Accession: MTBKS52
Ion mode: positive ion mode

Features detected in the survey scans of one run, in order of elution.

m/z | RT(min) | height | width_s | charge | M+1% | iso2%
576.424 | 12.17 | 1.1e1 | 3 | - | - | -
128.953 | 12.19 | 1.6e1 | 3 | - | - | -
169.983 | 12.19 | 7.1e0 | 8 | - | - | -
149.939 | 12.19 | 5.1e0 | 4 | - | - | -
111.524 | 12.19 | 4.6e1 | 5 | - | - | -
532.402 | 12.19 | 1.6e1 | 4 | - | - | -
472.354 | 12.20 | 8.1e0 | 6 | - | - | -
130.015 | 12.20 | 8.1e0 | 3 | - | - | -
493.317 | 12.20 | 8.1e0 | 5 | - | - | -
113.969 | 12.21 | 4.1e1 | 5 | - | - | -
182.976 | 12.21 | 3.1e1 | 6 | - | - | -
102.034 | 12.21 | 6.1e0 | 6 | - | - | -
597.313 | 12.22 | 1.0e1 | 5 | - | - | -
412.211 | 12.22 | 6.1e0 | 8 | - | - | -
579.306 | 12.23 | 1.8e1 | 8 | 1 | 43 | -
115.971 | 12.24 | 2.1e1 | 5 | - | - | -
117.968 | 12.24 | 1.1e1 | 5 | - | - | -
458.344 | 12.24 | 1.1e1 | 4 | - | - | -
115.968 | 12.24 | 3.3e1 | 28 | - | - | -
169.977 | 12.25 | 8.1e0 | 5 | - | - | -
110.021 | 12.26 | 4.1e1 | 78 | - | - | -
112.520 | 12.26 | 2.2e1 | 20 | - | - | -
159.974 | 12.26 | 1.1e1 | 4 | - | - | -
102.506 | 12.28 | 6.1e0 | 5 | - | - | -
241.892 | 12.29 | 2.0e1 | 5 | - | - | -
243.891 | 12.29 | 1.7e1 | 14 | - | - | -
186.974 | 12.30 | 3.0e1 | 6 | - | - | -
201.008 | 12.30 | 1.0e1 | 7 | - | - | -
102.095 | 12.31 | 1.9e1 | 12 | - | - | -
100.012 | 12.31 | 1.1e1 | 5 | - | - | -
100.960 | 12.31 | 6.1e0 | 6 | - | - | -
101.075 | 12.32 | 1.4e1 | 9 | - | - | -
117.965 | 12.32 | 1.2e1 | 5 | - | - | -
112.966 | 12.32 | 9.1e0 | 4 | - | - | -
239.898 | 12.32 | 6.1e0 | 3 | - | - | -
184.989 | 12.33 | 3.8e1 | 4 | - | - | -
113.017 | 12.33 | 2.6e1 | 11 | - | - | -
102.129 | 12.33 | 7.4e0 | 4 | - | - | -
114.076 | 12.33 | 5.6e0 | 5 | - | - | -
117.961 | 12.34 | 1.0e1 | 5 | - | - | -
165.986 | 12.35 | 1.1e1 | 6 | - | - | -
101.506 | 12.35 | 1.1e1 | 7 | - | - | -
199.991 | 12.35 | 5.1e0 | 4 | - | - | -
340.367 | 12.35 | 1.0e1 | 4 | - | - | -
101.969 | 12.35 | 7.1e0 | 4 | - | - | -
146.981 | 12.35 | 5.1e0 | 3 | - | - | -
158.967 | 12.38 | 3.9e1 | 8 | - | - | -
110.969 | 12.38 | 6.1e0 | 4 | - | - | -
102.130 | 12.39 | 6.1e0 | 5 | - | - | -
102.510 | 12.40 | 8.1e0 | 3 | - | - | -
125.970 | 12.41 | 1.1e1 | 6 | - | - | -
130.015 | 12.41 | 6.1e0 | 5 | - | - | -
223.994 | 12.42 | 1.4e1 | 4 | - | - | -
100.959 | 12.42 | 5.3e0 | 4 | - | - | -
182.976 | 12.43 | 3.5e1 | 7 | - | - | -
111.982 | 12.43 | 8.9e0 | 3 | - | - | -
143.964 | 12.44 | 3.8e1 | 4 | - | - | -
113.970 | 12.45 | 4.0e1 | 5 | - | - | -
112.518 | 12.45 | 2.6e1 | 5 | - | - | -
138.973 | 12.46 | 1.2e1 | 5 | - | - | -
102.509 | 12.48 | 7.1e0 | 3 | - | - | -
139.992 | 12.49 | 4.5e1 | 5 | - | - | -
108.026 | 12.49 | 6.1e0 | 4 | - | - | -
161.980 | 12.49 | 6.1e0 | 5 | - | - | -
223.995 | 12.50 | 1.3e1 | 4 | - | - | -
556.447 | 12.50 | 1.2e1 | 4 | - | - | -
114.017 | 12.50 | 8.1e0 | 2 | - | - | -
184.988 | 12.51 | 4.1e1 | 9 | - | - | -
109.524 | 12.51 | 6.1e0 | 5 | - | - | -
101.073 | 12.52 | 1.5e1 | 5 | - | - | -
267.889 | 12.52 | 5.1e0 | 3 | - | - | -
113.966 | 12.53 | 4.4e1 | 6 | - | - | -
213.896 | 12.53 | 1.0e1 | 4 | - | - | -
108.022 | 12.53 | 5.1e0 | 3 | - | - | -
143.962 | 12.54 | 4.2e1 | 15 | - | - | -
113.017 | 12.54 | 2.1e1 | 10 | - | - | -
145.957 | 12.54 | 1.9e1 | 8 | - | - | -
146.984 | 12.56 | 8.1e0 | 4 | - | - | -
279.162 | 12.57 | 1.7e1 | 9 | - | - | -
205.091 | 12.57 | 1.0e1 | 5 | - | - | -
156.989 | 12.58 | 1.1e1 | 4 | - | - | -
101.012 | 12.58 | 8.1e0 | 4 | - | - | -
112.970 | 12.58 | 7.1e0 | 5 | - | - | -
149.026 | 12.59 | 4.5e1 | 6 | - | - | -
102.129 | 12.60 | 6.1e0 | 3 | - | - | -
130.968 | 12.63 | 1.2e1 | 4 | - | - | -
113.017 | 12.63 | 2.3e1 | 11 | - | - | -
117.962 | 12.63 | 8.1e0 | 4 | - | - | -
110.523 | 12.63 | 7.1e0 | 5 | - | - | -
468.406 | 12.64 | 2.1e1 | 4 | - | - | -
125.969 | 12.65 | 9.1e0 | 9 | - | - | -
113.969 | 12.66 | 3.9e1 | 9 | - | - | -
112.520 | 12.66 | 2.5e1 | 18 | - | - | -
473.356 | 12.66 | 2.1e1 | 6 | - | - | -
205.091 | 12.66 | 5.1e0 | 4 | - | - | -
241.890 | 12.68 | 3.0e1 | 9 | - | - | -
117.965 | 12.68 | 1.2e1 | 9 | - | - | -
151.984 | 12.68 | 6.1e0 | 3 | - | - | -
101.510 | 12.69 | 1.4e1 | 21 | - | - | -
183.983 | 12.69 | 6.2e0 | 3 | - | - | -
429.332 | 12.70 | 2.5e1 | 4 | - | - | -
165.991 | 12.70 | 2.3e1 | 7 | - | - | -
100.015 | 12.70 | 2.2e1 | 15 | - | - | -
158.965 | 12.71 | 3.3e1 | 5 | - | - | -
241.894 | 12.71 | 2.4e1 | 5 | - | - | -
201.005 | 12.71 | 1.3e1 | 7 | - | - | -
149.955 | 12.73 | 1.2e1 | 7 | - | - | -
171.995 | 12.73 | 9.1e0 | 3 | - | - | -
143.965 | 12.73 | 4.2e1 | 7 | - | - | -
154.975 | 12.73 | 2.6e1 | 10 | - | - | -
112.965 | 12.73 | 1.1e1 | 4 | - | - | -
142.988 | 12.73 | 1.0e1 | 5 | - | - | -
468.390 | 12.74 | 2.5e1 | 6 | - | - | -
112.954 | 12.74 | 8.1e0 | 5 | - | - | -
429.326 | 12.75 | 2.5e1 | 14 | - | - | -
113.967 | 12.76 | 3.8e1 | 29 | - | - | -
111.979 | 12.76 | 8.6e0 | 6 | - | - | -
182.974 | 12.77 | 3.3e1 | 8 | - | - | -
112.524 | 12.77 | 1.9e1 | 3 | - | - | -
108.968 | 12.77 | 6.1e0 | 4 | - | - | -
147.972 | 12.77 | 5.1e0 | 3 | - | - | -
182.979 | 12.78 | 3.9e1 | 5 | - | - | -
183.964 | 12.78 | 8.4e0 | 3 | - | - | -
143.964 | 12.79 | 4.8e1 | 14 | - | - | -
340.369 | 12.79 | 2.6e1 | 4 | - | - | -
424.367 | 12.79 | 1.1e1 | 6 | - | - | -
154.980 | 12.79 | 2.4e1 | 5 | - | - | -
128.955 | 12.79 | 1.6e1 | 9 | - | - | -
117.961 | 12.80 | 1.3e1 | 3 | - | - | -
101.507 | 12.80 | 1.1e1 | 5 | - | - | -
114.015 | 12.80 | 7.1e0 | 14 | - | - | -
102.034 | 12.80 | 6.2e0 | 7 | - | - | -
151.986 | 12.80 | 5.1e0 | 3 | - | - | -
159.973 | 12.81 | 8.4e0 | 6 | - | - | -
244.891 | 12.82 | 6.1e0 | 3 | - | - | -
165.992 | 12.83 | 1.7e1 | 2 | - | - | -
313.906 | 12.83 | 1.0e1 | 5 | - | - | -
101.965 | 12.83 | 6.1e0 | 4 | - | - | -
145.956 | 12.84 | 2.1e1 | 16 | - | - | -
178.992 | 12.84 | 8.1e0 | 5 | - | - | -
100.958 | 12.84 | 6.1e0 | 8 | - | - | -
115.965 | 12.84 | 2.7e1 | 8 | - | - | -
185.989 | 12.85 | 9.1e0 | 6 | - | - | -
158.010 | 12.86 | 1.0e1 | 8 | - | - | -
141.001 | 12.87 | 2.9e1 | 6 | - | - | -
149.032 | 12.87 | 1.3e1 | 10 | - | - | -
213.895 | 12.88 | 7.1e0 | 5 | - | - | -
140.965 | 12.89 | 1.5e1 | 7 | - | - | -
112.520 | 12.90 | 2.5e1 | 9 | - | - | -
101.512 | 12.90 | 1.2e1 | 5 | - | - | -
112.965 | 12.90 | 1.1e1 | 5 | - | - | -
241.890 | 12.90 | 3.2e1 | 23 | - | - | -
182.975 | 12.90 | 3.0e1 | 6 | - | - | -
243.893 | 12.91 | 2.9e1 | 12 | - | - | -
408.370 | 12.91 | 1.6e1 | 11 | - | - | -
126.970 | 12.91 | 6.1e0 | 5 | - | - | -
100.013 | 12.92 | 2.1e1 | 39 | - | - | -
363.320 | 12.92 | 1.5e1 | 5 | - | - | -
114.018 | 12.92 | 8.1e0 | 8 | - | - | -
172.990 | 12.92 | 6.1e0 | 3 | - | - | -
158.969 | 12.93 | 3.6e1 | 24 | - | - | -
137.967 | 12.93 | 1.2e1 | 14 | - | - | -
354.942 | 12.93 | 5.1e0 | 6 | - | - | -
101.009 | 12.94 | 6.1e0 | 5 | - | - | -
186.985 | 12.95 | 2.4e1 | 7 | - | - | -
149.027 | 12.95 | 9.1e0 | 5 | - | - | -
161.976 | 12.95 | 5.1e0 | 3 | - | - | -
110.019 | 12.96 | 2.8e1 | 6 | - | - | -
101.508 | 12.96 | 1.1e1 | 4 | - | - | -
184.990 | 12.97 | 4.1e1 | 15 | - | - | -
138.975 | 12.97 | 9.1e0 | 5 | - | - | -
159.972 | 12.97 | 8.6e0 | 2 | - | - | -
160.986 | 12.97 | 7.1e0 | 4 | - | - | -
124.964 | 12.98 | 7.1e0 | 3 | - | - | -
565.207 | 12.99 | 1.5e1 | 9 | - | - | -
102.510 | 12.99 | 7.1e0 | 6 | - | - | -
491.286 | 13.00 | 2.6e1 | 5 | - | - | -
128.957 | 13.00 | 1.1e1 | 4 | - | - | -
421.266 | 13.00 | 5.1e0 | 6 | - | - | -
385.292 | 13.01 | 1.1e1 | 6 | - | - | -
125.971 | 13.01 | 1.1e1 | 5 | - | - | -
509.296 | 13.02 | 3.6e1 | 6 | - | - | -
338.284 | 13.02 | 3.3e1 | 6 | - | - | -
154.963 | 13.02 | 1.6e1 | 5 | - | - | -
112.520 | 13.03 | 3.1e1 | 12 | - | - | -
258.906 | 13.03 | 1.1e1 | 4 | - | - | -
563.220 | 13.03 | 8.2e0 | 8 | - | - | -
102.036 | 13.04 | 5.6e0 | 3 | - | - | -
153.963 | 13.05 | 7.1e0 | 5 | - | - | -
156.990 | 13.06 | 1.0e1 | 5 | - | - | -
145.955 | 13.06 | 2.2e1 | 6 | - | - | -
243.895 | 13.08 | 2.1e1 | 3 | - | - | -
319.294 | 13.08 | 1.3e1 | 4 | - | - | -
178.995 | 13.08 | 7.1e0 | 3 | - | - | -
146.976 | 13.08 | 6.1e0 | 4 | - | - | -
137.966 | 13.10 | 1.3e1 | 4 | - | - | -
155.000 | 13.10 | 1.3e1 | 7 | - | - | -
138.978 | 13.10 | 1.0e1 | 6 | - | - | -
128.953 | 13.11 | 1.0e1 | 4 | - | - | -
111.985 | 13.11 | 9.4e0 | 4 | - | - | -
243.889 | 13.12 | 2.9e1 | 4 | - | - | -
140.951 | 13.12 | 9.1e0 | 4 | - | - | -
125.972 | 13.12 | 9.1e0 | 3 | - | - | -
109.022 | 13.12 | 5.1e0 | 4 | - | - | -
385.311 | 13.12 | 5.1e0 | 3 | - | - | -
149.028 | 13.13 | 1.2e1 | 4 | - | - | -
570.466 | 13.13 | 1.1e1 | 7 | - | - | -
101.969 | 13.13 | 6.1e0 | 2 | - | - | -
341.263 | 13.14 | 6.1e0 | 8 | - | - | -
115.967 | 13.15 | 3.1e1 | 5 | - | - | -
153.988 | 13.16 | 7.6e0 | 6 | - | - | -
112.518 | 13.17 | 3.4e1 | 2 | - | - | -
117.964 | 13.17 | 1.6e1 | 9 | - | - | -
184.988 | 13.18 | 4.5e1 | 4 | - | - | -
223.995 | 13.18 | 2.2e1 | 7 | - | - | -
186.976 | 13.19 | 3.0e1 | 5 | - | - | -
144.986 | 13.19 | 1.7e1 | 9 | - | - | -
101.072 | 13.22 | 1.9e1 | 14 | - | - | -
526.433 | 13.22 | 1.1e1 | 2 | - | - | -
147.952 | 13.22 | 5.1e0 | 7 | - | - | -
244.894 | 13.23 | 8.7e0 | 3 | - | - | -
138.973 | 13.23 | 1.0e1 | 3 | - | - | -
113.966 | 13.24 | 2.9e1 | 21 | - | - | -
165.990 | 13.25 | 2.4e1 | 5 | - | - | -
154.969 | 13.25 | 1.3e1 | 6 | - | - | -
130.974 | 13.25 | 6.6e0 | 5 | - | - | -
141.962 | 13.28 | 4.8e1 | 9 | - | - | -
286.907 | 13.28 | 8.1e0 | 6 | - | - | -
153.961 | 13.28 | 1.2e1 | 4 | - | - | -
158.003 | 13.28 | 1.0e1 | 5 | - | - | -
140.997 | 13.29 | 3.8e1 | 26 | - | - | -
109.519 | 13.29 | 6.1e0 | 6 | - | - | -
113.017 | 13.30 | 2.8e1 | 36 | - | - | -
140.960 | 13.30 | 1.2e1 | 4 | - | - | -
337.285 | 13.31 | 3.8e1 | 5 | - | - | -
186.979 | 13.32 | 3.0e1 | 5 | - | - | -
142.997 | 13.32 | 1.7e1 | 6 | - | - | -
182.969 | 13.33 | 3.6e1 | 8 | - | - | -
138.977 | 13.33 | 1.5e1 | 3 | - | - | -
111.523 | 13.34 | 4.7e1 | 64 | - | - | -
241.888 | 13.34 | 2.5e1 | 8 | - | - | -
153.973 | 13.34 | 1.1e1 | 5 | - | - | -
243.894 | 13.35 | 3.6e1 | 7 | - | - | -
101.074 | 13.35 | 1.9e1 | 10 | - | - | -
141.985 | 13.36 | 3.4e1 | 4 | - | - | -
137.969 | 13.36 | 1.2e1 | 7 | - | - | -
115.968 | 13.37 | 3.4e1 | 26 | - | - | -
128.958 | 13.37 | 1.1e1 | 5 | - | - | -
124.961 | 13.37 | 6.1e0 | 3 | - | - | -
112.086 | 13.37 | 5.1e0 | 4 | - | - | -
101.507 | 13.39 | 1.4e1 | 3 | - | - | -
258.910 | 13.39 | 7.1e0 | 4 | - | - | -
263.247 | 13.39 | 5.1e0 | 5 | - | - | -
140.958 | 13.41 | 1.2e1 | 6 | - | - | -
244.898 | 13.41 | 8.3e0 | 9 | - | - | -
140.995 | 13.42 | 3.4e1 | 9 | - | - | -
213.901 | 13.42 | 6.1e0 | 5 | - | - | -
160.976 | 13.43 | 5.5e0 | 5 | - | - | -
241.892 | 13.44 | 2.7e1 | 7 | - | - | -
113.517 | 13.45 | 8.1e0 | 9 | - | - | -
117.963 | 13.45 | 1.4e1 | 10 | - | - | -
188.977 | 13.45 | 1.0e1 | 3 | - | - | -
110.021 | 13.46 | 3.2e1 | 29 | - | - | -
111.121 | 13.46 | 9.0e0 | 5 | - | - | -
101.968 | 13.46 | 6.8e0 | 3 | - | - | -
137.968 | 13.47 | 1.4e1 | 6 | - | - | -
125.976 | 13.47 | 1.1e1 | 6 | - | - | -
130.968 | 13.48 | 5.1e0 | 3 | - | - | -
102.129 | 13.50 | 8.1e0 | 5 | - | - | -
163.979 | 13.50 | 7.1e0 | 3 | - | - | -
243.889 | 13.50 | 4.3e1 | 5 | - | - | -
112.519 | 13.50 | 3.1e1 | 28 | - | - | -
112.517 | 13.51 | 1.9e1 | 5 | - | - | -
101.074 | 13.51 | 1.6e1 | 4 | - | - | -
158.973 | 13.52 | 2.4e1 | 4 | - | - | -
113.965 | 13.52 | 1.7e1 | 7 | - | - | -
138.976 | 13.52 | 1.4e1 | 6 | - | - | -
256.921 | 13.52 | 1.3e1 | 4 | - | - | -
182.971 | 13.54 | 4.1e1 | 10 | - | - | -
241.887 | 13.54 | 2.7e1 | 4 | - | - | -
128.958 | 13.54 | 6.1e0 | 4 | - | - | -
141.962 | 13.55 | 4.1e1 | 6 | - | - | -
101.510 | 13.58 | 1.5e1 | 11 | - | - | -
112.961 | 13.58 | 6.8e0 | 6 | - | - | -
243.897 | 13.59 | 2.9e1 | 4 | - | - | -
110.020 | 13.59 | 2.4e1 | 12 | - | - | -
241.894 | 13.59 | 2.2e1 | 4 | - | - | -
284.907 | 13.59 | 1.3e1 | 4 | - | - | -
313.915 | 13.59 | 1.2e1 | 7 | - | - | -
790.569 | 13.59 | 6.1e0 | 5 | - | - | -
158.967 | 13.60 | 2.0e1 | 6 | - | - | -
256.914 | 13.60 | 9.1e0 | 6 | - | - | -
158.009 | 13.60 | 5.1e0 | 3 | - | - | -
153.975 | 13.61 | 7.1e0 | 4 | - | - | -
125.964 | 13.61 | 6.1e0 | 5 | - | - | -
130.972 | 13.61 | 8.3e0 | 5 | - | - | -
102.092 | 13.61 | 6.1e0 | 4 | - | - | -
108.961 | 13.61 | 5.1e0 | 5 | - | - | -
141.000 | 13.62 | 3.9e1 | 12 | - | - | -
466.430 | 13.62 | 7.1e0 | 8 | - | - | -
473.279 | 13.64 | 1.2e1 | 6 | - | - | -
140.959 | 13.65 | 1.0e1 | 3 | - | - | -
269.105 | 13.65 | 9.1e0 | 3 | - | - | -
537.196 | 13.66 | 3.0e1 | 7 | - | - | -
291.611 | 13.66 | 1.8e1 | 5 | - | - | -
947.514 | 13.66 | 6.1e0 | 5 | - | - | -
965.546 | 13.67 | 3.0e1 | 6 | - | - | -
101.074 | 13.67 | 2.0e1 | 7 | - | - | -
1021.489 | 13.67 | 1.3e1 | 3 | - | - | -
117.963 | 13.67 | 1.3e1 | 7 | - | - | -
241.891 | 13.67 | 2.7e1 | 6 | - | - | -
511.740 | 13.67 | 1.3e1 | 6 | - | - | -
213.892 | 13.67 | 5.1e0 | 5 | - | - | -
466.281 | 13.68 | 3.9e1 | 5 | - | - | -
187.983 | 13.69 | 1.0e1 | 8 | - | - | -
580.231 | 13.70 | 1.5e1 | 5 | - | - | -
184.994 | 13.71 | 4.7e1 | 4 | - | - | -
541.200 | 13.72 | 4.6e1 | 2 | - | - | -
140.994 | 13.72 | 3.5e1 | 3 | - | - | -
223.991 | 13.72 | 2.2e1 | 5 | - | - | -
313.276 | 13.72 | 1.8e1 | 3 | - | - | -
137.971 | 13.72 | 1.0e1 | 11 | - | - | -
102.127 | 13.72 | 9.0e0 | 3 | - | - | -
270.099 | 13.72 | 4.9e1 | 8 | - | - | -
540.198 | 13.72 | 3.7e1 | 9 | - | - | -
290.619 | 13.72 | 3.1e1 | 4 | 2 | 37 | -
111.121 | 13.72 | 8.1e0 | 3 | - | - | -
665.121 | 13.72 | 5.1e0 | 4 | - | - | -
110.020 | 13.73 | 2.7e1 | 40 | - | - | -
142.995 | 13.73 | 2.0e1 | 10 | - | - | -
491.289 | 13.73 | 1.2e1 | 4 | - | - | -
304.979 | 13.74 | 2.6e1 | 4 | - | - | -
256.923 | 13.74 | 8.1e0 | 5 | - | - | -
130.966 | 13.74 | 7.1e0 | 11 | - | - | -
149.031 | 13.74 | 6.1e0 | 5 | - | - | -
182.970 | 13.76 | 3.7e1 | 7 | - | - | -
141.000 | 13.76 | 3.2e1 | 4 | - | - | -
834.606 | 13.77 | 1.4e1 | 4 | - | - | -
186.984 | 13.77 | 3.5e1 | 6 | - | - | -
140.958 | 13.77 | 8.3e0 | 4 | - | - | -
154.974 | 13.79 | 1.2e1 | 5 | - | - | -
443.335 | 13.79 | 9.1e0 | 4 | - | - | -
791.617 | 13.79 | 8.1e0 | 3 | - | - | -
596.595 | 13.79 | 6.1e0 | 5 | - | - | -
451.370 | 13.81 | 5.1e0 | 3 | - | - | -
468.391 | 13.82 | 1.0e1 | 4 | - | - | -
125.966 | 13.82 | 8.1e0 | 3 | - | - | -
165.989 | 13.83 | 1.6e1 | 6 | - | - | -
429.333 | 13.83 | 9.7e0 | 4 | - | - | -
141.961 | 13.83 | 3.0e1 | 8 | - | - | -
102.087 | 13.83 | 5.1e0 | 6 | - | - | -
312.265 | 13.84 | 2.3e1 | 4 | - | - | -
385.296 | 13.85 | 1.1e1 | 4 | - | - | -
526.548 | 13.85 | 6.1e0 | 4 | - | - | -
138.984 | 13.86 | 1.1e1 | 4 | - | - | -
112.517 | 13.88 | 2.9e1 | 10 | - | - | -
243.888 | 13.90 | 3.9e1 | 5 | - | - | -
117.967 | 13.90 | 1.6e1 | 3 | - | - | -
158.963 | 13.90 | 1.3e1 | 5 | - | - | -
440.415 | 13.90 | 5.1e0 | 3 | - | - | -
115.966 | 13.91 | 3.1e1 | 6 | - | - | -
608.623 | 13.91 | 9.1e0 | 6 | - | - | -
101.011 | 13.92 | 1.4e1 | 19 | - | - | -
128.958 | 13.92 | 7.6e0 | 5 | - | - | -
250.867 | 13.92 | 6.1e0 | 6 | - | - | -
443.334 | 13.93 | 7.1e0 | 5 | - | - | -
111.983 | 13.93 | 5.3e0 | 5 | - | - | -
113.964 | 13.94 | 2.0e1 | 8 | - | - | -
658.509 | 13.94 | 1.2e1 | 8 | - | - | -
483.269 | 13.94 | 5.1e0 | 3 | - | - | -
284.919 | 13.94 | 1.9e1 | 9 | - | - | -
112.522 | 13.95 | 3.2e1 | 4 | - | - | -
140.997 | 13.97 | 4.9e1 | 23 | - | - | -
141.985 | 13.97 | 4.6e1 | 3 | - | - | -
438.418 | 13.98 | 5.7e0 | 5 | - | - | -
103.965 | 13.98 | 5.1e0 | 5 | - | - | -
614.491 | 13.99 | 1.8e1 | 4 | - | - | -
113.017 | 13.99 | 3.2e1 | 58 | - | - | -
101.013 | 14.00 | 1.5e1 | 5 | - | - | -
502.448 | 14.00 | 6.1e0 | 4 | - | - | -
144.983 | 14.01 | 1.4e1 | 10 | - | - | -
137.968 | 14.01 | 1.0e1 | 3 | - | - | -
526.447 | 14.02 | 1.8e1 | 3 | - | - | -
158.010 | 14.02 | 5.1e0 | 3 | - | - | -
141.000 | 14.03 | 4.0e1 | 4 | - | - | -
141.989 | 14.03 | 2.3e1 | 5 | - | - | -
101.969 | 14.05 | 9.3e0 | 6 | - | - | -
286.909 | 14.05 | 8.1e0 | 4 | - | - | -
102.092 | 14.05 | 8.1e0 | 9 | - | - | -
608.592 | 14.05 | 5.1e0 | 5 | - | - | -
570.474 | 14.05 | 1.7e1 | 4 | - | - | -
554.455 | 14.05 | 6.1e0 | 5 | - | - | -
182.968 | 14.06 | 4.5e1 | 36 | - | - | -
142.994 | 14.06 | 2.0e1 | 5 | - | - | -
100.013 | 14.07 | 2.3e1 | 33 | - | - | -
117.962 | 14.07 | 1.3e1 | 4 | - | - | -
592.587 | 14.07 | 8.1e0 | 8 | - | - | -
293.894 | 14.07 | 7.4e0 | 4 | - | - | -
594.595 | 14.07 | 6.1e0 | 4 | - | - | -
141.965 | 14.08 | 4.8e1 | 5 | - | - | -
